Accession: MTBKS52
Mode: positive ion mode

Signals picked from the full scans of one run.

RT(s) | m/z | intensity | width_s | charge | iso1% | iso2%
936 | 642.602 | 2.7e1 | 13 | - | - | -
936 | 655.588 | 1.1e1 | 4 | - | - | -
936 | 124.967 | 9.3e0 | 8 | - | - | -
936 | 536.523 | 5.3e1 | 17 | - | - | -
936 | 602.571 | 4.7e1 | 18 | - | - | -
936 | 510.503 | 4.4e1 | 8 | - | - | -
936 | 563.547 | 2.9e1 | 9 | - | - | -
936 | 676.668 | 2.7e1 | 4 | - | - | -
936 | 286.907 | 1.6e1 | 8 | - | - | -
936 | 100.958 | 1.6e1 | 7 | - | - | -
937 | 548.516 | 4.6e1 | 4 | - | - | -
937 | 633.626 | 2.6e1 | 4 | - | - | -
937 | 612.626 | 2.1e1 | 4 | - | - | -
937 | 391.297 | 1.7e1 | 6 | - | - | -
937 | 538.541 | 5.8e1 | 8 | - | - | -
937 | 624.637 | 3.8e1 | 6 | - | - | -
937 | 512.519 | 3.1e1 | 10 | - | - | -
937 | 577.556 | 3.0e1 | 9 | - | - | -
937 | 115.969 | 3.0e1 | 8 | - | - | -
937 | 505.264 | 2.7e1 | 4 | - | - | -
937 | 690.695 | 2.1e1 | 3 | - | - | -
937 | 117.964 | 1.5e1 | 4 | - | - | -
937 | 528.545 | 1.4e1 | 5 | - | - | -
938 | 223.994 | 4.4e1 | 7 | - | - | -
938 | 534.499 | 3.9e1 | 3 | - | - | -
938 | 617.578 | 2.2e1 | 3 | - | - | -
938 | 156.992 | 1.2e1 | 7 | - | - | -
938 | 730.709 | 1.2e1 | 5 | - | - | -
938 | 636.649 | 5.0e1 | 9 | - | - | -
938 | 614.563 | 3.7e1 | 9 | - | - | -
938 | 577.563 | 3.2e1 | 17 | - | - | -
938 | 518.489 | 2.0e1 | 3 | - | - | -
938 | 103.960 | 2.0e1 | 11 | - | - | -
938 | 675.670 | 1.9e1 | 6 | - | - | -
938 | 337.277 | 1.2e1 | 6 | - | - | -
939 | 548.523 | 4.5e1 | 3 | - | - | -
939 | 593.584 | 3.3e1 | 4 | - | - | -
939 | 102.131 | 2.1e1 | 13 | - | - | -
939 | 302.907 | 1.1e1 | 3 | - | - | -
939 | 124.088 | 8.9e0 | 3 | - | - | -
939 | 113.967 | 1.0e1 | 6 | - | - | -
940 | 616.590 | 3.7e1 | 6 | - | - | -
940 | 607.601 | 3.3e1 | 5 | - | - | -
940 | 539.540 | 2.9e1 | 21 | - | - | -
940 | 541.559 | 2.2e1 | 12 | - | - | -
940 | 558.509 | 1.9e1 | 4 | - | - | -
940 | 625.651 | 1.8e1 | 4 | - | - | -
940 | 595.597 | 3.7e1 | 10 | - | - | -
940 | 565.565 | 3.5e1 | 13 | - | - | -
940 | 553.547 | 3.4e1 | 3 | - | - | -
940 | 623.637 | 2.9e1 | 15 | - | - | -
940 | 505.257 | 2.7e1 | 8 | - | - | -
940 | 385.358 | 2.2e1 | 10 | - | - | -
940 | 928.250 | 1.7e1 | 6 | - | - | -
940 | 110.022 | 1.6e1 | 8 | - | - | -
940 | 340.360 | 1.2e1 | 4 | - | - | -
940 | 715.673 | 1.1e1 | 9 | - | - | -
940 | 149.028 | 1.1e1 | 4 | - | - | -
941 | 101.509 | 3.3e1 | 8 | - | - | -
941 | 551.537 | 3.1e1 | 13 | - | - | -
941 | 666.690 | 2.9e1 | 7 | - | - | -
941 | 715.192 | 1.8e1 | 4 | - | - | -
941 | 453.799 | 1.5e1 | 2 | - | - | -
941 | 604.582 | 5.7e1 | 14 | - | - | -
941 | 646.630 | 4.3e1 | 5 | - | - | -
941 | 591.567 | 3.1e1 | 5 | - | - | -
941 | 508.277 | 3.1e1 | 6 | - | - | -
941 | 520.492 | 3.1e1 | 16 | - | - | -
941 | 532.483 | 2.6e1 | 12 | - | - | -
942 | 588.544 | 4.2e1 | 7 | - | - | -
942 | 555.574 | 2.6e1 | 8 | - | - | -
942 | 525.514 | 2.3e1 | 5 | - | - | -
942 | 693.698 | 1.8e1 | 4 | - | - | -
942 | 100.962 | 1.7e1 | 7 | - | - | -
942 | 684.632 | 1.6e1 | 4 | - | - | -
942 | 113.514 | 1.2e1 | 3 | - | - | -
942 | 588.559 | 3.9e1 | 11 | - | - | -
942 | 572.507 | 2.3e1 | 5 | - | - | -
942 | 696.653 | 1.7e1 | 9 | - | - | -
942 | 740.688 | 1.0e1 | 5 | - | - | -
943 | 596.613 | 5.4e1 | 7 | - | - | -
943 | 758.480 | 4.0e1 | 3 | 1 | 39 | -
943 | 600.554 | 3.0e1 | 3 | - | - | -
943 | 284.918 | 2.6e1 | 8 | - | - | -
943 | 663.659 | 2.4e1 | 7 | - | - | -
943 | 665.676 | 1.6e1 | 5 | - | - | -
943 | 529.261 | 1.4e1 | 5 | - | - | -
943 | 536.527 | 4.9e1 | 11 | - | - | -
943 | 498.500 | 2.4e1 | 4 | - | - | -
943 | 643.598 | 2.3e1 | 8 | - | - | -
943 | 702.707 | 2.0e1 | 3 | - | - | -
943 | 787.544 | 1.7e1 | 4 | - | - | -
943 | 683.636 | 1.0e1 | 4 | - | - | -
944 | 618.603 | 5.1e1 | 16 | - | - | -
944 | 602.560 | 4.8e1 | 8 | - | - | -
944 | 548.525 | 4.8e1 | 16 | - | - | -
944 | 650.659 | 4.5e1 | 11 | - | - | -
944 | 674.650 | 3.0e1 | 7 | - | - | -
944 | 786.519 | 2.4e1 | 7 | - | - | -
944 | 482.462 | 2.2e1 | 4 | - | - | -
944 | 720.714 | 2.1e1 | 7 | - | - | -
944 | 629.567 | 1.8e1 | 4 | - | - | -
944 | 531.277 | 1.2e1 | 3 | - | - | -
944 | 485.308 | 2.4e1 | 5 | - | - | -
944 | 927.240 | 2.1e1 | 9 | - | - | -
944 | 570.593 | 2.1e1 | 3 | - | - | -
944 | 772.507 | 1.5e1 | 6 | - | - | -
944 | 499.503 | 1.3e1 | 3 | - | - | -
945 | 618.593 | 4.7e1 | 5 | - | - | -
945 | 526.530 | 4.2e1 | 4 | - | - | -
945 | 637.645 | 2.9e1 | 11 | - | - | -
945 | 547.503 | 2.3e1 | 11 | - | - | -
945 | 556.480 | 1.2e1 | 4 | - | - | -
945 | 610.623 | 4.9e1 | 6 | - | - | -
945 | 630.586 | 3.5e1 | 3 | - | - | -
945 | 671.650 | 1.5e1 | 4 | - | - | -
945 | 117.963 | 1.2e1 | 3 | - | - | -
945 | 464.442 | 9.1e0 | 6 | - | - | -
946 | 638.671 | 4.1e1 | 4 | - | - | -
946 | 595.609 | 3.7e1 | 4 | - | - | -
946 | 609.616 | 3.6e1 | 12 | - | - | -
946 | 672.644 | 3.1e1 | 20 | - | - | -
946 | 560.515 | 3.1e1 | 7 | - | - | -
946 | 639.660 | 2.7e1 | 4 | - | - | -
946 | 656.612 | 2.6e1 | 11 | - | - | -
946 | 101.013 | 2.0e1 | 7 | - | - | -
946 | 927.257 | 1.8e1 | 7 | - | - | -
946 | 182.193 | 1.6e1 | 4 | - | - | -
946 | 157.087 | 1.1e1 | 6 | - | - | -
946 | 543.555 | 1.0e1 | 4 | - | - | -
947 | 650.667 | 5.3e1 | 4 | - | - | -
947 | 602.573 | 4.9e1 | 11 | - | - | -
947 | 354.199 | 4.6e1 | 5 | - | - | -
947 | 223.993 | 2.9e1 | 12 | - | - | -
947 | 399.229 | 2.5e1 | 5 | - | - | -
947 | 587.548 | 1.7e1 | 6 | - | - | -
947 | 733.730 | 1.4e1 | 2 | - | - | -
947 | 543.461 | 1.3e1 | 5 | - | - | -
947 | 659.351 | 1.1e1 | 3 | - | - | -
947 | 622.634 | 5.7e1 | 15 | - | - | -
947 | 562.541 | 5.7e1 | 4 | - | - | -
947 | 524.521 | 4.9e1 | 19 | - | - | -
947 | 648.639 | 4.9e1 | 7 | - | - | -
947 | 536.517 | 4.3e1 | 3 | - | - | -
947 | 674.657 | 4.1e1 | 15 | - | - | -
947 | 384.348 | 2.9e1 | 3 | - | - | -
947 | 523.497 | 2.5e1 | 4 | - | - | -
947 | 398.222 | 2.4e1 | 6 | - | - | -
947 | 718.697 | 2.2e1 | 4 | - | - | -
947 | 615.558 | 2.2e1 | 9 | - | - | -
947 | 286.916 | 1.6e1 | 4 | - | - | -
948 | 591.574 | 4.0e1 | 8 | - | - | -
948 | 603.560 | 3.4e1 | 9 | - | - | -
948 | 549.518 | 3.0e1 | 16 | - | - | -
948 | 514.525 | 2.0e1 | 10 | - | - | -
948 | 559.506 | 1.9e1 | 8 | - | - | -
948 | 574.535 | 3.7e1 | 10 | - | - | -
948 | 633.617 | 3.5e1 | 11 | - | - | -
948 | 529.269 | 2.0e1 | 6 | - | - | -
948 | 612.532 | 1.8e1 | 5 | - | - | -
949 | 634.632 | 5.4e1 | 15 | - | - | -
949 | 141.984 | 5.4e1 | 5 | - | - | -
949 | 567.569 | 4.3e1 | 18 | - | - | -
949 | 690.689 | 3.4e1 | 6 | - | - | -
949 | 145.957 | 3.0e1 | 16 | - | - | -
949 | 284.913 | 2.3e1 | 8 | - | - | -
949 | 484.495 | 1.9e1 | 5 | - | - | -
949 | 470.465 | 1.3e1 | 3 | - | - | -
949 | 616.583 | 4.5e1 | 11 | - | - | -
949 | 638.658 | 4.1e1 | 7 | - | - | -
949 | 607.608 | 3.7e1 | 11 | - | - | -
949 | 651.666 | 2.4e1 | 5 | - | - | -
949 | 698.669 | 2.0e1 | 5 | - | - | -
949 | 497.479 | 1.5e1 | 6 | - | - | -
949 | 149.025 | 1.3e1 | 8 | - | - | -
950 | 632.618 | 5.5e1 | 17 | - | - | -
950 | 662.661 | 4.7e1 | 9 | - | - | -
950 | 646.622 | 4.6e1 | 8 | - | - | -
950 | 535.513 | 2.1e1 | 6 | - | - | -
950 | 533.472 | 2.1e1 | 6 | - | - | -
950 | 114.017 | 1.4e1 | 9 | - | - | -
950 | 165.995 | 1.4e1 | 12 | - | - | -
950 | 667.699 | 1.2e1 | 3 | - | - | -
950 | 515.546 | 9.1e0 | 4 | - | - | -
951 | 593.590 | 5.1e1 | 7 | - | - | -
951 | 588.557 | 3.9e1 | 4 | - | - | -
951 | 560.523 | 3.9e1 | 3 | - | - | -
951 | 680.710 | 3.0e1 | 4 | - | - | -
951 | 645.614 | 2.3e1 | 5 | - | - | -
951 | 103.957 | 2.2e1 | 6 | - | - | -
951 | 562.531 | 5.3e1 | 9 | - | - | -
951 | 582.604 | 4.4e1 | 9 | - | - | -
951 | 549.528 | 2.5e1 | 6 | - | - | -
951 | 449.259 | 1.5e1 | 4 | - | - | -
951 | 215.128 | 1.1e1 | 6 | - | - | -
952 | 406.342 | 4.4e1 | 5 | - | - | -
952 | 553.559 | 4.2e1 | 6 | - | - | -
952 | 182.969 | 4.1e1 | 3 | - | - | -
952 | 146.983 | 3.3e1 | 6 | - | - | -
952 | 142.991 | 3.0e1 | 5 | - | - | -
952 | 101.509 | 2.1e1 | 8 | - | - | -
952 | 644.616 | 4.8e1 | 12 | - | - | -
952 | 539.531 | 3.1e1 | 4 | - | - | -
952 | 526.525 | 3.1e1 | 4 | - | - | -
952 | 758.513 | 1.1e1 | 5 | - | - | -
953 | 630.604 | 4.7e1 | 16 | - | - | -
953 | 605.583 | 4.2e1 | 18 | - | - | -
953 | 647.631 | 3.5e1 | 5 | - | - | -
953 | 684.655 | 1.7e1 | 3 | - | - | -
953 | 510.507 | 4.3e1 | 3 | - | - | -
953 | 617.577 | 3.3e1 | 6 | - | - | -
953 | 603.574 | 3.1e1 | 4 | - | - | -
953 | 577.549 | 3.0e1 | 4 | - | - | -
953 | 521.486 | 2.0e1 | 4 | - | - | -
953 | 654.605 | 1.7e1 | 6 | - | - | -
954 | 590.565 | 5.7e1 | 17 | - | - | -
954 | 380.215 | 4.5e1 | 5 | - | - | -
954 | 664.672 | 4.4e1 | 6 | - | - | -
954 | 591.571 | 3.8e1 | 12 | - | - | -
954 | 560.515 | 3.6e1 | 9 | - | - | -
954 | 652.667 | 3.4e1 | 8 | - | - | -
954 | 382.212 | 2.1e1 | 4 | - | - | -
954 | 714.695 | 2.1e1 | 6 | - | - | -
954 | 140.999 | 4.4e1 | 8 | - | - | -
954 | 690.704 | 3.6e1 | 8 | - | - | -
954 | 637.644 | 3.4e1 | 4 | - | - | -
954 | 546.516 | 2.7e1 | 5 | - | - | -
954 | 558.509 | 2.1e1 | 8 | - | - | -
954 | 530.462 | 1.6e1 | 4 | - | - | -
954 | 519.469 | 1.5e1 | 6 | - | - | -
954 | 171.157 | 1.0e1 | 4 | - | - | -
955 | 614.553 | 3.9e1 | 4 | - | - | -
955 | 692.700 | 3.7e1 | 5 | - | - | -
955 | 649.643 | 3.0e1 | 6 | - | - | -
955 | 643.591 | 2.6e1 | 4 | - | - | -
955 | 102.131 | 2.5e1 | 11 | - | - | -
955 | 595.593 | 4.1e1 | 16 | - | - | -
955 | 186.985 | 3.8e1 | 15 | - | - | -
955 | 498.510 | 3.1e1 | 14 | - | - | -
955 | 612.637 | 2.9e1 | 7 | - | - | -
955 | 601.553 | 2.2e1 | 5 | - | - | -
955 | 586.525 | 2.2e1 | 4 | - | - | -
955 | 157.092 | 1.6e1 | 6 | - | - | -
955 | 682.638 | 1.6e1 | 4 | - | - | -
956 | 638.653 | 5.3e1 | 4 | - | - | -
956 | 633.606 | 3.6e1 | 8 | - | - | -
956 | 526.541 | 3.6e1 | 6 | - | - | -
956 | 569.582 | 2.4e1 | 5 | - | - | -
956 | 732.737 | 1.8e1 | 6 | - | - | -
956 | 506.465 | 1.6e1 | 3 | - | - | -
956 | 517.448 | 1.4e1 | 4 | - | - | -
956 | 492.449 | 1.1e1 | 5 | - | - | -
956 | 756.738 | 1.0e1 | 4 | - | - | -
956 | 499.501 | 9.1e0 | 4 | - | - | -
956 | 596.619 | 4.6e1 | 6 | - | - | -
956 | 628.584 | 3.5e1 | 3 | - | - | -
956 | 678.690 | 3.5e1 | 6 | 1 | 52 | 82
956 | 667.689 | 1.8e1 | 4 | - | - | -
956 | 503.416 | 1.3e1 | 4 | - | - | -
957 | 565.561 | 4.2e1 | 6 | - | - | -
957 | 286.309 | 3.5e1 | 4 | - | - | -
957 | 668.622 | 2.9e1 | 3 | - | - | -
957 | 245.886 | 2.7e1 | 6 | - | - | -
957 | 598.554 | 2.6e1 | 5 | - | - | -
957 | 575.541 | 2.5e1 | 4 | - | - | -
957 | 549.517 | 2.2e1 | 5 | - | - | -
957 | 110.019 | 1.2e1 | 7 | - | - | -
957 | 652.668 | 3.6e1 | 4 | - | - | -
957 | 672.631 | 3.3e1 | 5 | - | - | -
957 | 561.514 | 2.4e1 | 8 | - | - | -
957 | 570.489 | 2.3e1 | 4 | - | - | -
957 | 527.543 | 2.2e1 | 5 | - | - | -
958 | 562.538 | 5.4e1 | 14 | - | - | -
958 | 646.626 | 5.0e1 | 7 | - | - | -
958 | 534.507 | 3.3e1 | 10 | - | - | -
958 | 546.504 | 3.0e1 | 4 | - | - | -
958 | 496.490 | 2.9e1 | 7 | - | - | -
958 | 656.612 | 2.8e1 | 4 | - | - | -
958 | 115.972 | 1.4e1 | 6 | - | - | -
958 | 550.539 | 5.8e1 | 20 | - | - | -
958 | 664.662 | 4.3e1 | 5 | - | - | -
958 | 141.982 | 3.9e1 | 8 | - | - | -
958 | 563.535 | 3.4e1 | 8 | - | - | -
958 | 136.024 | 2.7e1 | 19 | - | - | -
958 | 546.496 | 2.4e1 | 11 | - | - | -
958 | 273.174 | 2.3e1 | 7 | - | - | -
958 | 541.556 | 1.7e1 | 4 | - | - | -
959 | 538.532 | 5.6e1 | 5 | - | - | -
959 | 572.512 | 2.6e1 | 4 | - | - | -
959 | 142.996 | 1.9e1 | 8 | - | - | -
959 | 720.738 | 1.7e1 | 5 | - | - | -
959 | 597.503 | 1.3e1 | 5 | - | - | -
959 | 217.109 | 1.2e1 | 4 | - | - | -
959 | 101.969 | 9.1e0 | 3 | - | - | -
959 | 593.588 | 4.3e1 | 4 | - | - | -
959 | 644.624 | 4.3e1 | 7 | - | - | -
959 | 702.691 | 3.8e1 | 6 | - | - | -
959 | 678.678 | 3.4e1 | 8 | - | - | -
959 | 670.634 | 2.9e1 | 4 | - | - | -
959 | 520.492 | 2.8e1 | 2 | - | - | -
959 | 653.650 | 2.4e1 | 5 | - | - | -
959 | 171.153 | 1.5e1 | 11 | - | - | -
959 | 742.698 | 1.3e1 | 4 | - | - | -
960 | 636.636 | 5.5e1 | 9 | - | - | -
960 | 618.597 | 5.4e1 | 5 | - | - | -
960 | 576.558 | 5.3e1 | 3 | - | - | -
960 | 602.577 | 5.0e1 | 7 | - | - | -
960 | 102.128 | 2.2e1 | 8 | - | - | -
960 | 726.707 | 1.8e1 | 3 | - | - | -
960 | 715.683 | 1.2e1 | 4 | - | - | -
960 | 243.888 | 5.1e1 | 11 | - | - | -
960 | 616.593 | 4.2e1 | 7 | - | - | -
960 | 609.605 | 3.4e1 | 7 | - | - | -
960 | 639.654 | 3.3e1 | 6 | - | - | -
960 | 496.496 | 2.0e1 | 6 | - | - | -
960 | 689.683 | 1.8e1 | 4 | - | - | -
960 | 712.674 | 1.7e1 | 7 | - | - | -
960 | 105.958 | 1.2e1 | 17 | - | - | -
960 | 286.912 | 1.1e1 | 9 | - | - | -
961 | 632.606 | 5.6e1 | 7 | - | - | -
961 | 332.299 | 5.4e1 | 5 | - | - | -
961 | 650.652 | 5.3e1 | 11 | - | - | -
961 | 510.509 | 3.5e1 | 4 | - | - | -
961 | 577.552 | 3.4e1 | 3 | - | - | -
961 | 560.526 | 3.1e1 | 13 | - | - | -
961 | 226.213 | 1.2e1 | 3 | - | - | -
961 | 275.279 | 4.4e1 | 4 | - | - | -
961 | 638.650 | 4.2e1 | 4 | - | - | -
961 | 617.581 | 3.9e1 | 12 | - | - | -
961 | 113.017 | 2.3e1 | 10 | - | - | -
961 | 710.671 | 1.7e1 | 5 | - | - | -
961 | 585.519 | 1.5e1 | 4 | - | - | -
961 | 480.440 | 1.3e1 | 3 | - | - | -
961 | 671.650 | 1.3e1 | 7 | - | - | -
962 | 200.167 | 5.1e1 | 5 | - | - | -
962 | 311.578 | 4.7e1 | 5 | - | - | -
962 | 367.283 | 4.5e1 | 4 | - | - | -
962 | 660.649 | 4.3e1 | 18 | - | - | -
962 | 605.588 | 3.5e1 | 11 | - | - | -
962 | 558.505 | 2.0e1 | 3 | - | - | -
962 | 527.552 | 1.2e1 | 4 | - | - | -
962 | 524.519 | 5.5e1 | 9 | - | - | -
962 | 648.645 | 5.2e1 | 12 | - | - | -
962 | 223.993 | 2.5e1 | 6 | - | - | -
962 | 611.637 | 2.1e1 | 4 | - | - | -
963 | 581.591 | 4.8e1 | 16 | - | - | -
963 | 574.530 | 3.9e1 | 18 | - | - | -
963 | 678.692 | 3.6e1 | 12 | - | - | -
963 | 526.532 | 3.6e1 | 8 | - | - | -
963 | 182.965 | 3.0e1 | 6 | - | - | -
963 | 672.648 | 2.7e1 | 4 | - | - | -
963 | 600.553 | 2.7e1 | 4 | - | - | -
963 | 494.479 | 1.8e1 | 4 | - | - | -
963 | 138.981 | 1.4e1 | 3 | - | - | -
963 | 557.484 | 1.2e1 | 4 | - | - | -
964 | 143.962 | 5.1e1 | 16 | - | - | -
964 | 732.723 | 1.7e1 | 10 | - | - | -
964 | 157.083 | 1.4e1 | 5 | - | - | -
964 | 529.432 | 1.1e1 | 6 | - | - | -
964 | 554.566 | 5.7e1 | 23 | - | - | -
964 | 616.579 | 4.7e1 | 24 | - | - | -
964 | 496.481 | 2.9e1 | 5 | - | - | -
964 | 619.423 | 9.1e0 | 4 | - | - | -
965 | 662.658 | 4.5e1 | 15 | - | - | -
965 | 646.638 | 4.3e1 | 5 | - | - | -
965 | 676.675 | 4.2e1 | 9 | 1 | 56 | -
965 | 718.729 | 2.0e1 | 5 | - | - | -
965 | 532.491 | 1.9e1 | 4 | - | - | -
965 | 383.319 | 1.3e1 | 3 | - | - | -
965 | 391.274 | 9.1e0 | 5 | - | - | -
965 | 623.629 | 3.9e1 | 3 | - | - | -
965 | 535.505 | 2.5e1 | 5 | - | - | -
965 | 575.539 | 2.4e1 | 6 | - | - | -
965 | 103.957 | 2.1e1 | 12 | - | - | -
965 | 613.541 | 1.6e1 | 4 | - | - | -
965 | 738.662 | 1.0e1 | 4 | - | - | -
966 | 704.696 | 3.2e1 | 11 | - | - | -
966 | 667.659 | 3.0e1 | 5 | - | - | -
966 | 534.516 | 2.8e1 | 3 | - | - | -
966 | 513.533 | 1.5e1 | 6 | - | - | -
966 | 105.959 | 1.2e1 | 4 | - | - | -
966 | 602.567 | 5.2e1 | 10 | - | - | -
966 | 565.547 | 4.4e1 | 7 | - | - | -
966 | 588.548 | 4.3e1 | 28 | - | - | -
966 | 510.497 | 3.9e1 | 10 | - | - | -
966 | 141.987 | 3.0e1 | 4 | - | - | -
966 | 631.593 | 2.7e1 | 12 | - | - | -
966 | 558.495 | 1.9e1 | 2 | - | - | -
966 | 597.622 | 1.8e1 | 8 | - | - | -
966 | 715.221 | 1.7e1 | 4 | - | - | -
967 | 622.634 | 5.7e1 | 9 | - | - | -
967 | 139.992 | 4.9e1 | 5 | - | - | -
967 | 524.514 | 4.0e1 | 6 | - | - | -
967 | 619.594 | 3.4e1 | 3 | - | - | -
967 | 140.998 | 3.3e1 | 7 | - | - | -
967 | 720.716 | 1.7e1 | 3 | - | - | -
967 | 217.111 | 1.5e1 | 4 | - | - | -
967 | 632.612 | 5.1e1 | 10 | 1 | 48 | -
967 | 656.604 | 3.1e1 | 9 | - | - | -
967 | 680.713 | 2.2e1 | 5 | - | - | -
